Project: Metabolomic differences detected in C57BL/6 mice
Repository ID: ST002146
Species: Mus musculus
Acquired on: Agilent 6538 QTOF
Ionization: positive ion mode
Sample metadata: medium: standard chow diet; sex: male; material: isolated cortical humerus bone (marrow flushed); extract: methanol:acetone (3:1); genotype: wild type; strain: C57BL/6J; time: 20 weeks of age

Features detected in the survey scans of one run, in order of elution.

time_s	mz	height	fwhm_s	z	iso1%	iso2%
311	448.225	2.1e3	10	-	-	-
311	880.496	2.0e3	26	1	62	-
311	874.485	1.9e3	16	-	-	-
311	363.978	1.8e3	10	-	-	-
311	873.465	1.7e3	10	-	-	-
311	269.157	1.7e3	12	-	-	-
312	261.128	5.6e3	136	-	-	-
312	858.520	4.7e3	12	-	-	-
312	581.254	3.2e3	12	-	-	-
312	835.517	3.0e3	11	-	-	-
312	230.134	2.9e3	11	-	-	-
312	240.117	2.7e3	8	-	-	-
312	399.353	2.4e3	5	-	-	-
312	535.223	2.4e3	16	-	-	-
312	191.134	2.4e3	7	-	-	-
314	112.895	1.0e4	22	-	-	-
314	165.985	7.9e3	8	-	-	-
314	808.503	5.4e3	15	1	54	-
314	284.120	5.3e3	10	-	-	-
314	596.223	5.1e3	7	-	-	-
314	453.157	4.4e3	12	-	-	-
314	266.068	4.3e3	18	-	-	-
314	199.985	3.9e3	20	-	-	-
314	332.034	3.6e3	22	-	-	-
314	768.535	3.1e3	20	-	-	-
314	784.506	3.0e3	22	-	-	-
314	107.070	2.8e3	14	-	-	-
314	176.141	2.1e3	20	-	-	-
314	421.332	1.6e3	11	-	-	-
314	861.530	1.4e3	8	-	-	-
314	257.242	1.4e3	12	-	-	-
315	409.276	6.4e3	14	1	34	-
315	114.891	4.6e3	20	-	-	-
315	282.043	4.0e3	20	-	-	-
315	178.006	3.7e3	18	-	-	-
315	247.015	2.7e3	14	-	-	-
315	784.496	2.7e3	22	-	-	-
315	660.300	2.5e3	11	-	-	-
315	341.023	2.2e3	16	-	-	-
315	280.189	2.1e3	11	-	-	-
315	559.271	2.1e3	14	-	-	-
315	554.282	1.9e3	12	-	-	-
315	299.278	1.6e3	14	-	-	-
315	244.072	1.3e3	12	-	-	-
315	527.320	1.3e3	11	-	-	-
317	371.320	5.0e3	12	-	-	-
317	530.279	4.5e3	10	-	-	-
317	299.007	3.1e3	10	-	-	-
317	748.431	2.8e3	5	2	82	-
317	859.517	2.7e3	22	-	-	-
317	506.275	2.5e3	11	-	-	-
317	523.262	2.5e3	11	-	-	-
317	196.128	2.4e3	8	-	-	-
317	862.540	1.6e3	14	-	-	-
318	393.302	4.9e3	12	-	-	-
318	814.546	4.6e3	20	1	43	-
318	810.512	4.5e3	23	1	57	-
318	588.301	4.4e3	12	1	46	-
318	740.441	4.3e3	7	2	65	-
318	644.329	3.5e3	11	-	-	-
318	558.276	2.9e3	10	-	-	-
318	523.270	2.7e3	10	-	-	-
318	215.961	2.6e3	19	-	-	-
318	268.262	2.6e3	14	-	-	-
318	620.290	2.1e3	11	-	-	-
318	365.100	2.1e3	18	-	-	-
318	598.357	2.0e3	7	-	-	-
318	307.028	2.0e3	12	-	-	-
318	504.031	1.6e3	7	-	-	-
318	577.303	1.6e3	10	-	-	-
318	401.197	1.5e3	5	-	-	-
318	256.991	1.3e3	8	-	-	-
319	343.287	1.0e4	11	1	28	-
319	148.110	5.8e3	49	-	-	-
319	240.230	5.6e3	7	-	-	-
319	287.047	4.5e3	8	-	-	-
319	604.292	4.2e3	15	-	-	-
319	790.547	3.2e3	31	-	-	-
319	764.443	2.9e3	7	2	94	-
319	628.293	2.6e3	15	-	-	-
319	287.902	2.2e3	8	-	-	-
319	327.002	2.0e3	12	-	-	-
319	325.005	1.8e3	10	-	-	-
319	382.963	1.7e3	7	-	-	-
319	569.309	1.6e3	12	-	-	-
319	384.960	1.3e3	7	-	-	-
319	268.998	1.3e3	12	-	-	-
321	788.534	8.0e3	26	1	45	-
321	309.030	7.3e3	8	-	-	-
321	207.962	6.7e3	10	-	-	-
321	333.995	5.8e3	10	-	-	-
321	476.193	5.3e3	7	1	34	-
321	398.249	4.1e3	8	-	-	-
321	209.958	4.1e3	10	-	-	-
321	366.990	3.3e3	11	-	-	-
321	597.362	3.2e3	11	-	-	-
321	335.993	3.1e3	8	-	-	-
321	311.027	2.8e3	12	-	-	-
321	492.164	2.5e3	10	-	-	-
321	454.209	2.4e3	11	-	-	-
321	149.115	2.2e3	11	-	-	-
321	594.407	2.0e3	5	-	-	-
321	289.042	2.0e3	5	-	-	-
321	368.984	1.8e3	10	-	-	-
321	197.944	1.8e3	8	-	-	-
321	612.269	1.6e3	11	-	-	-
321	622.344	1.4e3	8	-	-	-
322	893.463	6.7e3	10	1	40	29
322	447.761	5.5e3	8	2	45	-
322	318.052	4.4e3	7	-	-	-
322	682.403	3.0e3	11	-	-	-
322	872.533	2.2e3	10	-	-	-
322	146.110	1.6e3	10	-	-	-
322	104.954	1.5e3	8	-	-	-
323	195.117	6.0e3	16	-	-	-
323	111.940	5.4e3	19	-	-	-
323	196.070	4.7e3	10	-	-	-
323	340.034	4.5e3	8	-	-	-
323	271.158	3.6e3	14	-	-	-
323	222.984	2.8e3	19	-	-	-
323	338.030	1.9e3	11	-	-	-
323	841.567	1.5e3	22	-	-	-
323	209.006	1.5e3	10	-	-	-
323	760.496	1.5e3	11	-	-	-
323	252.053	1.3e3	15	-	-	-
325	192.995	3.3e3	22	-	-	-
325	323.189	2.9e3	14	-	-	-
325	397.992	2.3e3	5	-	-	-
325	342.032	2.1e3	7	-	-	-
325	417.045	1.7e3	16	-	-	-
325	269.117	1.3e3	11	-	-	-
325	301.206	1.3e3	12	-	-	-
326	180.095	8.1e3	16	1	15	-
326	298.040	6.7e3	16	-	-	-
326	112.050	5.3e3	27	-	-	-
326	357.241	3.9e3	23	-	-	-
326	375.062	1.8e3	15	-	-	-
326	357.025	1.6e3	14	-	-	-
326	433.019	1.4e3	12	-	-	-
326	430.995	1.3e3	11	-	-	-
327	177.019	7.3e3	33	-	-	-
327	126.961	7.3e3	22	-	-	-
327	159.003	5.7e3	12	-	-	-
327	371.045	4.1e3	11	-	-	-
327	298.178	3.6e3	11	-	-	-
327	527.136	2.2e3	8	-	-	-
327	320.905	1.9e3	18	-	-	-
327	349.989	1.7e3	12	-	-	-
327	163.125	1.3e3	8	-	-	-
329	349.059	3.5e3	12	-	-	-
329	762.963	2.2e3	8	-	-	-
329	428.997	2.1e3	14	-	-	-
329	373.037	2.1e3	16	-	-	-
329	786.455	1.9e3	5	-	-	-
329	369.038	1.8e3	10	-	-	-
329	345.068	1.6e3	18	-	-	-
329	770.445	1.6e3	7	2	76	-
329	114.955	1.5e3	12	-	-	-
330	169.055	5.0e3	19	-	-	-
330	359.084	4.1e3	15	1	22	-
330	238.965	3.6e3	12	-	-	-
330	142.082	2.1e3	20	-	-	-
330	387.016	1.6e3	12	-	-	-
330	334.879	1.4e3	10	-	-	-
330	236.969	1.3e3	25	-	-	-
332	273.115	5.2e3	19	-	-	-
332	147.075	5.1e3	10	-	-	-
332	275.193	2.7e3	12	-	-	-
332	545.279	2.3e3	23	-	-	-
332	318.908	2.2e3	15	-	-	-
332	240.963	2.1e3	12	-	-	-
332	161.000	2.1e3	15	-	-	-
332	104.951	1.8e3	12	-	-	-
332	490.321	1.6e3	10	-	-	-
333	120.907	8.9e3	143	-	-	-
333	262.946	3.0e3	16	-	-	-
333	488.306	2.9e3	7	-	-	-
333	107.070	2.5e3	49	-	-	-
334	132.099	6.6e3	20	-	-	-
334	122.903	5.5e3	25	-	-	-
334	260.948	4.5e3	15	-	-	-
334	182.052	3.9e3	8	-	-	-
334	486.287	2.7e3	11	-	-	-
334	463.296	1.3e3	8	-	-	-
336	385.267	5.4e3	14	1	31	-
336	462.286	5.1e3	10	-	-	-
336	469.772	3.7e3	8	2	67	-
336	308.114	3.5e3	19	-	-	-
336	361.269	2.6e3	14	-	-	-
336	916.552	1.4e3	10	-	-	-
337	460.270	6.4e3	12	1	41	-
337	570.247	6.1e3	11	1	32	-
337	937.487	4.6e3	10	1	53	19
337	480.735	4.6e3	8	-	-	-
337	564.242	4.1e3	10	-	-	-
337	213.154	3.4e3	20	-	-	-
337	483.790	2.9e3	8	-	-	-
337	151.126	1.7e3	14	-	-	-
337	944.589	1.3e3	7	1	62	-
338	157.040	3.6e3	22	-	-	-
338	582.202	1.7e3	8	-	-	-
338	616.182	1.5e3	8	-	-	-
338	508.272	1.3e3	12	-	-	-
338	186.100	1.3e3	8	-	-	-
340	128.069	9.3e3	16	-	-	-
340	530.319	6.5e3	11	1	29	-
340	341.299	4.5e3	11	-	-	-
340	259.147	3.7e3	19	-	-	-
340	506.314	2.2e3	11	-	-	-
340	628.206	1.5e3	7	-	-	-
340	552.302	1.3e3	11	-	-	-
340	509.276	1.3e3	8	-	-	-
341	524.265	8.6e3	11	1	40	-
341	244.148	6.6e3	11	-	-	-
341	339.284	2.6e3	10	-	-	-
341	337.270	2.1e3	15	-	-	-
341	209.978	1.9e3	16	-	-	-
341	546.254	1.8e3	11	-	-	-
341	586.220	1.6e3	14	-	-	-
341	540.240	1.6e3	12	-	-	-
342	500.267	5.2e3	11	1	38	-
342	240.095	4.1e3	18	-	-	-
342	313.269	3.5e3	15	-	-	-
342	285.276	1.4e3	34	-	-	-
342	282.271	1.3e3	23	-	-	-
344	567.294	1.9e3	7	-	-	-
344	520.275	1.8e3	10	-	-	-
344	436.275	1.8e3	8	-	-	-
344	247.010	1.7e3	19	-	-	-
344	153.116	1.5e3	11	-	-	-
344	310.303	1.3e3	15	-	-	-
345	498.247	3.0e3	10	-	-	-
345	303.183	1.7e3	12	-	-	-
345	522.253	1.7e3	10	-	-	-
345	271.978	1.6e3	14	-	-	-
345	1221.974	1.5e3	87	-	-	-
345	154.056	1.5e3	18	-	-	-
346	476.269	7.9e3	12	1	28	-
346	452.269	2.6e3	11	-	-	-
346	888.553	2.5e3	14	-	-	-
346	242.976	1.9e3	15	-	-	-
346	187.102	1.5e3	30	-	-	-
346	268.262	1.4e3	23	-	-	-
346	256.818	1.3e3	18	-	-	-
348	651.526	2.0e3	12	1	57	-
348	625.515	1.7e3	11	1	54	-
348	197.974	1.4e3	8	-	-	-
349	227.000	3.6e3	16	-	-	-
349	931.515	3.3e3	18	1	58	-
349	925.510	1.9e3	12	1	61	36
349	249.981	1.9e3	15	-	-	-
349	943.472	1.8e3	37	-	-	-
349	907.517	1.7e3	33	-	-	-
349	625.506	1.5e3	16	1	61	-
349	165.135	1.3e3	16	-	-	-
351	206.020	9.6e3	31	-	-	-
351	965.538	6.1e3	7	1	41	25
351	491.786	5.3e3	8	2	53	-
351	505.805	4.2e3	10	-	-	-
351	502.751	4.2e3	10	-	-	-
351	228.002	3.6e3	25	-	-	-
351	933.530	2.8e3	14	1	46	-
351	981.512	2.3e3	10	-	-	-
351	495.766	1.6e3	7	-	-	-
351	483.774	1.6e3	7	-	-	-
351	601.508	1.4e3	5	-	-	-
351	164.925	1.3e3	10	-	-	-
351	275.153	1.3e3	10	-	-	-
352	887.554	5.2e3	14	-	-	-
352	468.341	3.3e3	8	-	-	-
352	466.326	3.0e3	15	-	-	-
352	599.497	2.1e3	14	-	-	-
352	218.041	1.4e3	14	-	-	-
352	935.553	1.3e3	12	-	-	-
353	900.536	5.0e3	7	1	59	-
353	325.990	4.3e3	18	-	-	-
353	130.155	2.9e3	46	-	-	-
353	114.891	2.4e3	15	-	-	-
353	211.993	2.3e3	14	-	-	-
353	885.535	2.3e3	26	-	-	-
353	603.532	2.0e3	10	-	-	-
353	323.965	2.0e3	11	-	-	-
353	883.516	1.9e3	20	-	-	-
353	180.100	1.9e3	10	-	-	-
353	550.318	1.8e3	10	-	-	-
353	311.014	1.7e3	19	-	-	-
353	532.275	1.4e3	10	-	-	-
353	916.520	1.3e3	5	-	-	-
353	889.563	1.3e3	12	1	52	-
355	440.308	5.0e3	10	1	35	-
355	876.540	4.4e3	7	1	69	-
355	141.134	2.7e3	44	-	-	-
355	321.971	2.4e3	33	-	-	-
355	128.140	2.3e3	30	-	-	-
355	603.523	1.9e3	14	-	-	-
355	296.044	1.7e3	19	-	-	-
355	254.821	1.4e3	11	-	-	-
355	903.550	1.4e3	7	-	-	-
355	493.105	1.3e3	7	-	-	-
356	266.051	9.2e3	23	-	-	-
356	449.138	5.5e3	11	-	-	-
356	471.122	4.5e3	12	-	-	-
356	788.544	2.4e3	5	-	-	-
356	236.038	2.4e3	34	-	-	-
356	319.971	2.1e3	37	-	-	-
356	153.120	1.4e3	49	-	-	-
356	256.261	1.4e3	10	-	-	-
357	473.140	9.0e3	18	-	-	-
357	860.600	3.6e3	7	1	44	-
357	848.368	2.4e3	10	1	46	-
357	489.113	1.4e3	14	-	-	-
357	970.464	1.3e3	8	-	-	-
359	506.353	5.7e3	16	-	-	-
359	872.543	3.7e3	7	1	52	-
359	141.933	3.3e3	42	-	-	-
359	198.081	3.2e3	20	-	-	-
359	912.509	3.0e3	10	-	-	-
359	868.518	3.0e3	8	-	-	-
359	870.529	2.4e3	5	1	70	-
359	944.469	2.3e3	18	1	74	109
359	862.617	2.3e3	14	-	-	-
359	971.478	1.7e3	8	1	91	-
359	928.475	1.7e3	7	-	-	-
359	1093.586	1.4e3	5	-	-	-
359	938.519	1.3e3	7	-	-	-
360	816.583	8.3e3	7	1	52	-
360	385.165	6.0e3	11	-	-	-
360	383.161	5.9e3	8	-	-	-
360	913.515	4.2e3	10	1	84	-
360	900.468	3.7e3	12	-	-	-
360	944.453	2.9e3	8	-	-	-
360	840.574	2.6e3	8	1	72	-
360	433.758	2.5e3	7	-	-	-
360	908.483	2.4e3	10	-	-	-
360	495.123	2.4e3	18	-	-	-
360	444.756	2.3e3	7	-	-	-
360	849.547	2.2e3	7	-	-	-
360	956.420	2.2e3	11	-	-	-
360	1071.604	2.1e3	7	-	-	-
360	839.623	1.9e3	5	-	-	-
360	348.130	1.9e3	10	-	-	-
360	906.490	1.9e3	15	-	-	-
360	960.428	1.8e3	7	-	-	-
360	172.130	1.7e3	27	-	-	-
360	261.937	1.7e3	29	-	-	-
360	138.969	1.5e3	23	-	-	-
360	974.486	1.3e3	8	-	-	-
360	851.537	1.3e3	10	-	-	-
360	496.215	1.3e3	12	-	-	-
361	816.573	7.6e3	12	1	57	-
361	430.742	7.0e3	8	-	-	-
361	808.691	6.8e3	5	-	-	-
361	826.531	5.5e3	10	1	71	-
361	898.460	5.3e3	10	-	-	-
361	814.556	4.9e3	12	-	-	-
361	896.456	3.4e3	15	1	83	-
361	902.473	3.3e3	10	1	63	74
361	947.484	3.2e3	11	1	88	55
361	217.097	3.0e3	33	-	-	-
361	359.157	2.8e3	10	-	-	-
361	930.490	2.4e3	7	-	-	-
361	112.046	1.9e3	40	-	-	-
361	884.487	1.8e3	15	-	-	-
361	1014.369	1.7e3	5	-	-	-
361	962.439	1.6e3	7	-	-	-
361	764.548	1.3e3	7	-	-	-
363	431.746	6.9e3	8	2	62	-
363	862.499	5.6e3	10	1	68	70
363	889.510	4.8e3	10	1	74	-
363	361.163	4.2e3	11	-	-	-
363	874.466	3.0e3	12	1	67	94
363	924.483	2.6e3	15	1	82	73
363	920.455	2.4e3	10	1	60	78
363	878.483	2.3e3	10	-	-	-
363	507.355	1.8e3	11	-	-	-
363	1004.414	1.7e3	8	-	-	-
364	524.265	9.3e3	7	2	55	-
364	513.799	6.7e3	7	2	46	-
364	1009.559	4.9e3	8	1	53	-
364	418.744	4.4e3	7	2	70	-
364	527.815	4.0e3	7	-	-	-
364	803.527	3.5e3	8	-	-	-
364	452.165	3.0e3	14	-	-	-
364	420.247	2.7e3	10	-	-	-
364	474.146	2.2e3	19	-	-	-
364	176.099	2.0e3	23	-	-	-
364	411.757	1.9e3	7	-	-	-
364	923.479	1.8e3	11	-	-	-
364	1025.537	1.7e3	14	-	-	-
364	177.019	1.6e3	7	-	-	-
364	859.521	1.4e3	10	-	-	-
366	502.323	6.5e3	14	1	33	-
366	822.546	6.3e3	11	-	-	-
366	866.520	3.6e3	10	1	75	-
366	421.753	2.7e3	5	-	-	-
366	880.479	2.2e3	5	-	-	-
366	366.177	2.1e3	11	-	-	-
366	776.509	1.9e3	10	-	-	-
366	325.984	1.9e3	10	-	-	-
366	460.262	1.8e3	46	-	-	-
